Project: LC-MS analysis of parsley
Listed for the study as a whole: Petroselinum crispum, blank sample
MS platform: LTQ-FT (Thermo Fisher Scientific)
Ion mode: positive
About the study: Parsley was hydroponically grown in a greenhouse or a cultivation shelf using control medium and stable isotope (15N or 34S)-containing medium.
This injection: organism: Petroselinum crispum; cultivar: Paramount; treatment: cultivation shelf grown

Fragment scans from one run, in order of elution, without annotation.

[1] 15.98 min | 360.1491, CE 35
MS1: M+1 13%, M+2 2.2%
strong (>30%): 324.8583 342.8979
medium (5-30%): 198.1206 258.7778 276.7439 289.1233 306.8510 324.1579 342.0634
weak (<5%): 127.0252 144.9236 162.9928 179.9273 341.3187

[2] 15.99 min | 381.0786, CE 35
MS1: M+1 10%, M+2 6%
strong (>30%): 363.1076
medium (5-30%): 201.0400 219.0933 246.8881 275.0894 290.9112 319.1114 336.0568 337.1239 345.0417
weak (<5%): 248.9886 251.2650 277.1297 335.1081

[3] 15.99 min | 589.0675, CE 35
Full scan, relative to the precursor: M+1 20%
strong (>30%): 409.0792 427.1250
medium (5-30%): 277.0152 307.0237 336.9925 367.1234 391.0991 396.3036 396.9811 426.3072 544.0776 571.1352
weak (<5%): 319.0174 336.2123

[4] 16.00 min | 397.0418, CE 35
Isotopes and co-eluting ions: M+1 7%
strong (>30%): 248.9457 260.9807 262.9702 280.9808 306.9565 335.0364 351.0257 379.1521
medium (5-30%): 272.9760 289.0633 309.0920 361.0210 378.4383
weak (<5%): 216.9228

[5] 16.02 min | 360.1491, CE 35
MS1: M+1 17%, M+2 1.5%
strong (>30%): 324.9164 342.8982
medium (5-30%): 127.0066 162.9400 180.0315 288.8711 307.0884 323.9179 342.2210
weak (<5%): 144.9341 198.1128 258.3131 258.9696 276.9737

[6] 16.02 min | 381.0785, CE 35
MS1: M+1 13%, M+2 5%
strong (>30%): 363.0213
medium (5-30%): 201.0291 219.1190 275.0627 319.0110 336.0121 336.9989 345.0521
weak (<5%): 247.1107 251.1484 291.1258 334.7561

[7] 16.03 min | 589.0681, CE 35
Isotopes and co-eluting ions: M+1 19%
strong (>30%): 409.0216 427.0927
medium (5-30%): 277.0095 307.0352 336.8901 367.0037 391.0935 396.4073 397.2098 544.0594
weak (<5%): 319.0778 455.1044 545.1186 571.2125

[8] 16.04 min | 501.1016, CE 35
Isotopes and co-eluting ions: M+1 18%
strong (>30%): 293.1561 366.9634
medium (5-30%): 218.9655 247.0921 303.2520 321.1381 339.1658 396.8885 398.9785 415.2701 455.3723 481.4482 483.1317
weak (<5%): 248.9538

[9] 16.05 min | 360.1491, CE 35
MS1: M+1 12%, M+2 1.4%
strong (>30%): 324.9997 343.0136
medium (5-30%): 162.8980 180.0216 197.9737 258.8039 276.7275 288.8575 306.7383 324.2220 342.2640
weak (<5%): 127.0560 145.0212

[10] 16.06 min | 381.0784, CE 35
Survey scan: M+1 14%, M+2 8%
strong (>30%): 363.0205
medium (5-30%): 201.0464 219.1337 275.1167 319.0671 336.0199 337.0237 345.1007
weak (<5%): 246.9905 251.1197 277.1108 290.9999 321.1454

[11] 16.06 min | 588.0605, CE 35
strong (>30%): 409.0294 427.1539
medium (5-30%): 277.0031 306.9966 337.0456 367.0104 391.0743 397.0643 544.0952 545.1324 571.1669
weak (<5%): 318.8807 396.2155 455.1424

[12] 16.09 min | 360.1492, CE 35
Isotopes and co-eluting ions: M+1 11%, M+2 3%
strong (>30%): 324.9111 342.8709
medium (5-30%): 144.8985 198.0660 258.7954 289.0645 306.9820 324.1965 342.0075
weak (<5%): 127.0000 162.9845 180.0132 276.9601 306.3586

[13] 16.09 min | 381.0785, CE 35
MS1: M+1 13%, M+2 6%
strong (>30%): 363.0752
medium (5-30%): 218.9619 274.9632 319.0294 336.0384 336.9965 344.9955
weak (<5%): 201.0212 247.0904 251.0848 290.8710

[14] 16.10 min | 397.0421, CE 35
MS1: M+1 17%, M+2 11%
strong (>30%): 248.9395 261.0575 263.0948 280.9025 307.0323 335.0498 351.0044 379.0939
medium (5-30%): 272.9835 289.1118 306.3760 309.0214 337.1016 360.9658

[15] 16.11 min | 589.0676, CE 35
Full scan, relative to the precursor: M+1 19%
strong (>30%): 409.0112 427.0530
medium (5-30%): 277.0341 306.9072 336.9409 367.1450 390.9811 396.9318 571.1783
weak (<5%): 289.0764 319.0579 373.1155 544.1237 545.1870

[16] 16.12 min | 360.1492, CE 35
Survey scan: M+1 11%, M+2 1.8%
strong (>30%): 324.9733 342.8878
medium (5-30%): 162.9807 180.0775 198.1145 276.7481 289.0128 306.9647 324.1724 342.0511
weak (<5%): 127.1336 144.9316 258.8361 288.3049

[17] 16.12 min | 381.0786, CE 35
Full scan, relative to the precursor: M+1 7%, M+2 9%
strong (>30%): 336.9875 363.1219
medium (5-30%): 200.9658 218.9921 275.0540 319.0572 336.0184 345.0793
weak (<5%): 247.1377 248.9798 251.1756 277.0546 290.9120 335.2364

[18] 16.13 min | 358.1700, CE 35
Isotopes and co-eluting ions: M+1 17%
strong (>30%): 258.8751 295.0463 340.7091
medium (5-30%): 115.0031 208.7701 226.0022 258.0036 294.2436 339.6755
weak (<5%): 229.1413 277.0152 311.9495 323.0487 349.1287

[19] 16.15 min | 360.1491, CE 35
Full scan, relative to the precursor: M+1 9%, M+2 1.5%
strong (>30%): 324.3775 324.9805 342.9722
medium (5-30%): 127.1092 179.9678 198.0169 289.0224 306.8537 342.1657
weak (<5%): 145.0625 163.0691 258.8639 306.0751 340.6830

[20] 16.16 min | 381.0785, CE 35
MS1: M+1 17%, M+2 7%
strong (>30%): 335.9980 362.9456
medium (5-30%): 201.0196 219.0637 275.0847 318.9934 337.0612 345.0029
weak (<5%): 246.9729 251.1487 291.1411

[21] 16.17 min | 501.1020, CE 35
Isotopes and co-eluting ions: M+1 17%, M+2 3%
strong (>30%): 367.0629
medium (5-30%): 218.9384 293.1148 321.0972 325.1363 337.1599 338.1148 339.1423 365.1571 403.0674 482.2774 483.0987
weak (<5%): 397.0150 457.3650

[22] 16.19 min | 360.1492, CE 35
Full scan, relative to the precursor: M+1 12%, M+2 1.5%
strong (>30%): 324.8863 342.9463
medium (5-30%): 127.0323 163.0310 180.0184 198.0298 289.0138 307.0810 324.1603 341.3982 342.0870
weak (<5%): 258.9464 276.9642 306.3802

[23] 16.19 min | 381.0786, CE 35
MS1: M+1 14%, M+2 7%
strong (>30%): 336.0154 363.1748
medium (5-30%): 200.9777 219.1411 251.1953 275.0334 319.0135 337.1277 345.0744
weak (<5%): 247.0398 276.9887 291.1719

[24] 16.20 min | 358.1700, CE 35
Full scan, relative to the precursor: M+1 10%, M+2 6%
strong (>30%): 295.0978
medium (5-30%): 115.0096 208.8722 259.1565
weak (<5%): 149.9831 163.0655 178.7823 225.9732 240.7919 277.0212 290.8628 296.3698 313.0345 322.7383

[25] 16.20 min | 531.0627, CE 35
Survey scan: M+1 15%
strong (>30%): 397.0043
medium (5-30%): 276.9788 307.0349 337.0374 369.0390
weak (<5%): 289.0571 309.0175 351.0203

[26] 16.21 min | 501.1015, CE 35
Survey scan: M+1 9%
strong (>30%): 367.0352
medium (5-30%): 293.2126 307.0375 321.2426 325.3014 337.1856 339.1970 365.1157 397.0756 482.8993
weak (<5%): 246.8823 305.8624 320.2288 455.5365

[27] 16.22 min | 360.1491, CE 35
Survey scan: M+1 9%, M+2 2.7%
strong (>30%): 324.9658 342.8246
medium (5-30%): 162.8946 180.0802 197.9937 258.7382 276.8342 289.1223 307.0292 323.7412 324.3465 341.3156
weak (<5%): 127.0317 306.2408

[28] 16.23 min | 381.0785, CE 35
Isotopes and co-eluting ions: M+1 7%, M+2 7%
strong (>30%): 335.9691 363.0212
medium (5-30%): 201.0501 219.0344 275.0646 319.0167 337.1357 345.0219
weak (<5%): 247.0065 251.0771 277.1035 290.3608 335.0292

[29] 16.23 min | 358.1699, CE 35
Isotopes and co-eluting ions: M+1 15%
strong (>30%): 258.9507 295.1457 340.1411 340.8865
medium (5-30%): 115.0744 208.9013 258.2054
weak (<5%): 149.9707 163.0726 179.0212 226.1525 240.9189 293.3044 314.3634

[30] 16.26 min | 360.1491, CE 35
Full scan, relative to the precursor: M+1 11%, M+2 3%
strong (>30%): 324.9018 342.7987
medium (5-30%): 162.9706 180.0830 198.0263 276.9409 288.8979 306.9821 324.1754
weak (<5%): 127.0485 145.0350 258.9698 306.2365 322.7977

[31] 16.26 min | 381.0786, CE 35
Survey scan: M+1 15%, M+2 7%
strong (>30%): 363.0700
medium (5-30%): 201.0830 219.0539 275.0914 319.0062 336.0853 337.0178 345.0780
weak (<5%): 247.0927 251.1631 277.0396 291.1246 301.1017

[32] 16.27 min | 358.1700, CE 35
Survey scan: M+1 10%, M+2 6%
strong (>30%): 258.7424 294.9740
medium (5-30%): 115.0572 209.1621 294.2717
weak (<5%): 150.1076 226.0408 241.1159 276.8812 305.2219 312.1692 339.2683

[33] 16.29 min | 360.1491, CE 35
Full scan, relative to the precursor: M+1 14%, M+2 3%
strong (>30%): 324.3093 324.9605 343.0379
medium (5-30%): 127.0361 144.9225 163.0782 180.0755 198.1106 258.9477 276.8065 288.9472 307.0001 342.4252
weak (<5%): 305.8396

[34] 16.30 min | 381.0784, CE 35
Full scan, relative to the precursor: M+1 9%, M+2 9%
strong (>30%): 335.9529 362.9893
medium (5-30%): 201.0248 219.0566 275.0730 318.9466 337.0915 345.0386
weak (<5%): 247.0693 251.1441 291.1902

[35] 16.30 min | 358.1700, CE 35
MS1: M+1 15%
strong (>30%): 258.8670 295.0291
medium (5-30%): 114.9662 208.9944 258.1799 293.9929 339.7170
weak (<5%): 149.9036 178.8053 225.9418

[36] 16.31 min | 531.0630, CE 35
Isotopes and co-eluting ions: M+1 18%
strong (>30%): 397.0665
medium (5-30%): 277.0206 306.9706 336.8367 351.1336 369.1329 396.4001
weak (<5%): 248.9017 288.9689 308.9101

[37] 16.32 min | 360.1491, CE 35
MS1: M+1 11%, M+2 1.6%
strong (>30%): 325.0045 342.9575
medium (5-30%): 198.1535 289.0971 306.8303 324.2971 342.2519
weak (<5%): 127.0380 145.0029 162.9803 180.0728 258.9499

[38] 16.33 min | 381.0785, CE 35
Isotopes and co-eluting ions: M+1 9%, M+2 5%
strong (>30%): 363.0617
medium (5-30%): 200.9690 219.1294 275.0367 319.0857 336.2660 337.1358 345.0828
weak (<5%): 247.1186 251.1704 276.9821 291.0688

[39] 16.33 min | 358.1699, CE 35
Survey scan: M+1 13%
strong (>30%): 258.8420 294.8905 340.8256
medium (5-30%): 114.9908 208.7532 258.0161 340.1550
weak (<5%): 149.9737 163.0838 225.9901 296.1664 312.1332 313.9282

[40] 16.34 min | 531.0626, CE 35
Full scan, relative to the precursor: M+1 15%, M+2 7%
strong (>30%): 396.9920
medium (5-30%): 277.0113 306.8914 336.8180 351.0872 369.1457
weak (<5%): 249.0533 309.0316

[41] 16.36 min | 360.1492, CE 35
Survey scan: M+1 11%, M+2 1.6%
strong (>30%): 324.7948 342.8871
medium (5-30%): 198.0134 289.0566 306.9582 341.7421
weak (<5%): 127.0369 144.9349 163.0974 180.0645 258.7843 277.0978 323.3542

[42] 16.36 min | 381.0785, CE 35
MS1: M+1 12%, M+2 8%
strong (>30%): 363.0355
medium (5-30%): 201.0825 219.1329 275.0809 319.0555 336.0695 336.9852 345.1384
weak (<5%): 247.1084 251.1383 277.0859 290.9341

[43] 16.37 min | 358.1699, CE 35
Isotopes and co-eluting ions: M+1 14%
strong (>30%): 259.0107 294.9708 340.3733 341.0409
medium (5-30%): 208.9982 294.3220 339.7238
weak (<5%): 145.0100 149.9753 163.0302 178.9357 241.0612 276.1987 314.0331

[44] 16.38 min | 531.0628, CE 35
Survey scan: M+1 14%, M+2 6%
strong (>30%): 397.0574
medium (5-30%): 276.9944 306.9274 308.9895 336.9346 351.1793 369.1295
weak (<5%): 248.9931 289.0995

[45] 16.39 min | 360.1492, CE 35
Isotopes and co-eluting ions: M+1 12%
strong (>30%): 324.9318 342.9019
medium (5-30%): 180.0201 198.1629 258.8547 288.9250 307.0081 324.1688 342.2015
weak (<5%): 126.9593 144.9713 162.9519 277.0258 341.3318

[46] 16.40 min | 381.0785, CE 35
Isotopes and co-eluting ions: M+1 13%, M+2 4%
strong (>30%): 362.9625
medium (5-30%): 200.9924 219.1411 275.1030 319.1176 336.1181 337.1219 345.1212
weak (<5%): 247.0309 251.1401 276.9720 334.9437

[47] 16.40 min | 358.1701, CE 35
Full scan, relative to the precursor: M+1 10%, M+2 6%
strong (>30%): 258.8526 294.9339
medium (5-30%): 114.9809 208.9365 294.2231
weak (<5%): 150.1136 178.9627 226.0911 258.0743 276.6987 339.0963

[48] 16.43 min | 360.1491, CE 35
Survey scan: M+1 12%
strong (>30%): 324.9169 342.7909
medium (5-30%): 179.9774 198.0630 276.7673 288.9362 306.9454 324.2718 341.3819
weak (<5%): 127.0870 144.9510 162.9260 258.9721 306.2839

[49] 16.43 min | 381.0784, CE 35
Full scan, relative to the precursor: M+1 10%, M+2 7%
strong (>30%): 362.9777
medium (5-30%): 219.0203 275.0008 319.0200 336.0432 337.0959 345.0817
weak (<5%): 201.0193 251.0714 276.9834 290.9257

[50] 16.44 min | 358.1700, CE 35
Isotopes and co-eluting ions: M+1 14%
strong (>30%): 294.8612 340.7859
medium (5-30%): 114.9698 339.9990

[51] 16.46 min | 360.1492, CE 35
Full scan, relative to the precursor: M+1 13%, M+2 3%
strong (>30%): 324.8929 342.7662
medium (5-30%): 127.0512 162.9753 180.0796 198.0627 289.0690 307.0061 324.1220
weak (<5%): 145.0496 258.3053 276.8837 288.3458 306.1573

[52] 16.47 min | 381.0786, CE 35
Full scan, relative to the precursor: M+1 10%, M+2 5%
strong (>30%): 363.0387
medium (5-30%): 201.0201 219.0523 275.0959 319.0739 335.9214 337.0424 345.0783
weak (<5%): 247.1265 251.1571 291.0198

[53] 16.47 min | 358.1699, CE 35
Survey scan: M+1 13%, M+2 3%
strong (>30%): 258.8999 294.9978 340.7366
medium (5-30%): 114.9940 208.7841 258.0030 294.1875 339.8839
weak (<5%): 150.0425 163.0491 226.1078 240.9475

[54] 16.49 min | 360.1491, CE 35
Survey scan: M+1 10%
strong (>30%): 324.8577 342.8185
medium (5-30%): 162.9044 179.9583 289.0181 307.0118 324.1804 341.3546 341.9998
weak (<5%): 126.9767 145.0067 197.9694 258.9502 276.7455

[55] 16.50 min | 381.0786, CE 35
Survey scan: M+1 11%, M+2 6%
strong (>30%): 335.9971 362.9781
medium (5-30%): 200.9997 218.9839 275.1282 318.9842 337.0059 345.0435
weak (<5%): 247.1121 251.1191 277.0304

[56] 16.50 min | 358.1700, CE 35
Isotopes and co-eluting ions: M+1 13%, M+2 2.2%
strong (>30%): 258.8562 294.9019 340.7723
medium (5-30%): 114.9876 208.9118 294.2397 339.9079
weak (<5%): 150.0682 178.9108 240.8464 257.8693 277.0283 314.3667

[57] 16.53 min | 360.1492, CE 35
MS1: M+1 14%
strong (>30%): 324.8787 342.8802
medium (5-30%): 163.0463 179.9910 288.9820 306.9301 324.2446 341.8886
weak (<5%): 127.0865 144.9945 198.0738 259.0968 295.9230 306.2198

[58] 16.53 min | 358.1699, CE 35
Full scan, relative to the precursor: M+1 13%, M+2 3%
strong (>30%): 258.7558 294.9670 340.7108
medium (5-30%): 114.9785 208.7795 226.0450 294.3366 339.7258
weak (<5%): 150.1199 162.8166 179.0192 241.0073 257.7277

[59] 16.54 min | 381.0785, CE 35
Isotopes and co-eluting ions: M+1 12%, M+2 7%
strong (>30%): 363.0096
medium (5-30%): 200.9243 219.0828 275.0164 319.0381 336.1130 337.1218 345.0354
weak (<5%): 247.0949 277.0092 291.0134 335.1726

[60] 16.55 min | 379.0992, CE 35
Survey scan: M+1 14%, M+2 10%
strong (>30%): 305.2979 361.0711
medium (5-30%): 112.0724 180.9061 247.2297 249.0906 288.0145 288.9107 306.0255 317.1071 335.2748 342.9741 351.2054 360.3581

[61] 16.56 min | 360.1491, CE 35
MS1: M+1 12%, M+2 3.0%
strong (>30%): 324.9218 343.0013
medium (5-30%): 162.9688 180.0233 198.0741 276.9816 288.9341 307.0197 324.2386 341.3990 342.2899
weak (<5%): 126.9871 259.0310 306.2795

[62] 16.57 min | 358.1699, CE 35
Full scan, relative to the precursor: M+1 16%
strong (>30%): 258.9480 295.0927 340.3763
medium (5-30%): 115.0779 208.8665 258.2530 341.0602
weak (<5%): 150.0628 225.9636 240.9525

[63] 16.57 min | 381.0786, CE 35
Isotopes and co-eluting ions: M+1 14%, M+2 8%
strong (>30%): 363.0125
medium (5-30%): 201.0317 219.0743 275.0576 319.0533 336.0771 337.0254 345.0966
weak (<5%): 247.1359 251.0946 277.0048

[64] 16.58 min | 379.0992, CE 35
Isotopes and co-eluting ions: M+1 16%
strong (>30%): 361.1552
medium (5-30%): 129.1057 180.9520 273.0585 286.3353 288.0889 289.1082 305.1936 317.1592 321.0892 323.1170 334.9662 342.9191 360.4136

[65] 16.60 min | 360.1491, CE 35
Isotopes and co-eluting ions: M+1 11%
strong (>30%): 324.9707 342.7985
medium (5-30%): 127.0253 162.9779 180.0039 198.0131 288.9627 306.8926 324.3206 341.6523
weak (<5%): 144.9751 258.8340 276.8746 288.3432

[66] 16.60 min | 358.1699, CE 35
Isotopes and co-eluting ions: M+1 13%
strong (>30%): 294.9083 340.7725
medium (5-30%): 114.9053 208.8988 258.1661 258.9637 294.1945 339.9586
weak (<5%): 150.0672 178.7960 240.9626

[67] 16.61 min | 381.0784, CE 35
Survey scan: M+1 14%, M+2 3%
strong (>30%): 363.0155
medium (5-30%): 219.0689 275.0496 319.0573 336.0189 337.0739 344.9538
weak (<5%): 200.9617 247.0395 251.1606 276.9990 291.0305 335.0902

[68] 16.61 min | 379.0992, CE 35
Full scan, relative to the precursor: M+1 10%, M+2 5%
strong (>30%): 305.2747 361.1230
medium (5-30%): 129.1327 180.9877 247.1381 273.2142 288.0282 289.0092 305.9594 332.1508 335.0917 343.0297 350.3734 360.2505

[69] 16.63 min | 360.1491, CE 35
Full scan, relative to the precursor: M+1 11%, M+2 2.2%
strong (>30%): 324.9984 342.8926
medium (5-30%): 127.0736 180.0580 198.0761 289.0027 306.6822 324.1322 342.2437
weak (<5%): 144.9153 162.9939 258.7336 276.8828 296.9603

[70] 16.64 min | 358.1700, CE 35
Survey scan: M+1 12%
strong (>30%): 294.9609 340.8339
medium (5-30%): 114.9943 208.8634 258.2039 258.8831 339.9800
weak (<5%): 150.0210 178.7838 241.0192 293.3008

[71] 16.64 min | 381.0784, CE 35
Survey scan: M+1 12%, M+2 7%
strong (>30%): 363.1143
medium (5-30%): 201.0997 219.0618 275.0327 319.0677 336.0349 337.0875 345.0465 362.4259
weak (<5%): 247.1629 251.0686 277.0082 291.0996 335.0462

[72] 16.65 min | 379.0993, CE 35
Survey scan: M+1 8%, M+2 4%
strong (>30%): 361.1850
medium (5-30%): 129.0438 181.0996 247.1394 288.1421 288.9598 305.1737 306.1392 317.0207 332.8103 333.7051 335.0396 343.3788 360.1582

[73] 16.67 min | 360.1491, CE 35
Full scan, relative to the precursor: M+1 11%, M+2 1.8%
strong (>30%): 324.9675 342.9660
medium (5-30%): 180.0675 198.0085 276.7827 288.9558 306.8509 324.0706 342.0287
weak (<5%): 127.0312 144.9891 163.0267 259.1650 297.1772

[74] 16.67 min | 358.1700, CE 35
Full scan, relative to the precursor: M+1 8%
strong (>30%): 294.8770 340.7673
medium (5-30%): 115.0339 208.9528 258.2066 258.8560 339.8161
weak (<5%): 150.0786 162.9251 226.0406 241.0230 314.2461

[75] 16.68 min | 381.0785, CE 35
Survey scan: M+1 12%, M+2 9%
strong (>30%): 336.0596 362.9413
medium (5-30%): 201.0814 274.9684 318.9356 337.0753 345.1135
weak (<5%): 219.0262 247.0070 251.1629 277.0468 291.0464

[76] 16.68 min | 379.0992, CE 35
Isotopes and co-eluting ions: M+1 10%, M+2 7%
strong (>30%): 288.1111 305.2536 360.9479
medium (5-30%): 181.0849 242.1947 245.1237 273.0709 288.9391 306.0844 323.2599 333.2029 334.1697 335.0900 343.0009

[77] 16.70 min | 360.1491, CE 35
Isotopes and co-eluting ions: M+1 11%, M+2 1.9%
strong (>30%): 325.0039 342.9068
medium (5-30%): 180.0312 198.0991 258.9742 288.8981 306.9125 324.2445 342.2195
weak (<5%): 127.0405 144.9197 162.9410 276.8145 341.3472

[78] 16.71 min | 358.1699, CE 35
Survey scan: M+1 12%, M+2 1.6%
strong (>30%): 258.9220 295.1248 340.6877
medium (5-30%): 115.0294 162.9535 208.8630 258.1232 339.8260
weak (<5%): 126.8959 150.0984 229.1389 240.9888 276.9417

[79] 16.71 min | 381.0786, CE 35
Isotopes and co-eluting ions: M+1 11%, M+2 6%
strong (>30%): 335.9185 362.9871
medium (5-30%): 201.0635 219.1286 275.0477 319.1356 337.0659 345.0202 362.0862
weak (<5%): 246.9596 251.1786 277.1262 291.0809

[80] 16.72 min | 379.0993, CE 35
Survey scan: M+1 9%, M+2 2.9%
strong (>30%): 288.0640 289.0792 305.2731 361.1092
medium (5-30%): 129.0548 181.0391 247.1382 306.2054 316.9409 331.1766 333.0294 334.7846 360.4307 362.4245

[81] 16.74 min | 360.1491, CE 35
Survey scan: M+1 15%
strong (>30%): 324.9999 342.8202
medium (5-30%): 162.9504 179.9972 198.0955 258.8157 288.9437 306.8821 324.2495 341.7135
weak (<5%): 127.0298 144.8767 295.3080 314.0455

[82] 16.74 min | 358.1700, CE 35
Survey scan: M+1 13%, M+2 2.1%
strong (>30%): 258.9382 295.0561 340.8944
medium (5-30%): 114.9985 208.8403 258.3251 294.2610 340.1385
weak (<5%): 150.0773 240.9554 276.7201

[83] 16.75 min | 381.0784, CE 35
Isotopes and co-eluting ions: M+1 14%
strong (>30%): 336.1155 362.9349
medium (5-30%): 200.9498 219.0751 274.9752 319.1082 337.1270 345.0446
weak (<5%): 247.0058 251.1478 277.0275 291.0884 306.3711

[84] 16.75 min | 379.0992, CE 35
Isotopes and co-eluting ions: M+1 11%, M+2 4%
strong (>30%): 287.9685 305.3112 360.1139 361.0479
medium (5-30%): 129.1546 181.1001 247.1772 248.9280 289.1124 306.0953 316.9377 334.1328 335.0679 343.1169

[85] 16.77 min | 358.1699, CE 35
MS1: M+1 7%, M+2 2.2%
strong (>30%): 258.8280 295.0681 340.6727
medium (5-30%): 114.9778 208.8873 258.0581 339.8325
weak (<5%): 149.9498 162.8477 178.9098 226.1363 240.9633 276.8636 293.2950

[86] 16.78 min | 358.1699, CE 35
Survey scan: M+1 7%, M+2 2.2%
strong (>30%): 324.3347 325.0299 342.8940
medium (5-30%): 127.0013 180.0369 198.0656 259.1202 276.7109 288.8196 306.9725 341.9848
weak (<5%): 144.9266 163.0017 295.2495

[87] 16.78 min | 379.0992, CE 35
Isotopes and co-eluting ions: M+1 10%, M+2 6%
strong (>30%): 288.0023 305.2597 306.1465 360.4243 361.2787
medium (5-30%): 181.1067 247.0176 272.0919 273.0067 289.0638 317.1229 333.8934 343.1683 348.0404

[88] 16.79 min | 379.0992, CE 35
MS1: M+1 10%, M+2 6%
strong (>30%): 363.0792
medium (5-30%): 200.9550 219.0042 274.9685 319.1130 336.3067 337.1559 345.0167
weak (<5%): 247.0652 251.0733 276.9643 291.0140 335.0565

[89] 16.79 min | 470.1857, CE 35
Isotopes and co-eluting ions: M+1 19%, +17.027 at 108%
strong (>30%): 262.0434 337.6965 341.0005 451.4914
medium (5-30%): 159.9285 288.1963 308.1852 335.9940 339.9868 366.1534 406.1242 434.0955 452.2569 460.4776

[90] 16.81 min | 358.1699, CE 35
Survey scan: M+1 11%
strong (>30%): 294.9307 340.3164
medium (5-30%): 115.0412 208.8739 257.9938 258.7460 294.0849 340.9496
weak (<5%): 150.0475 296.1526 312.1920

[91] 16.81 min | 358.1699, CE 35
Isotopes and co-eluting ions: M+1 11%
strong (>30%): 324.9314 342.8926
medium (5-30%): 162.9798 180.0534 276.7581 289.0425 306.8713 323.9148 341.9080
weak (<5%): 127.0599 198.1141 258.7381 276.1408 297.1184
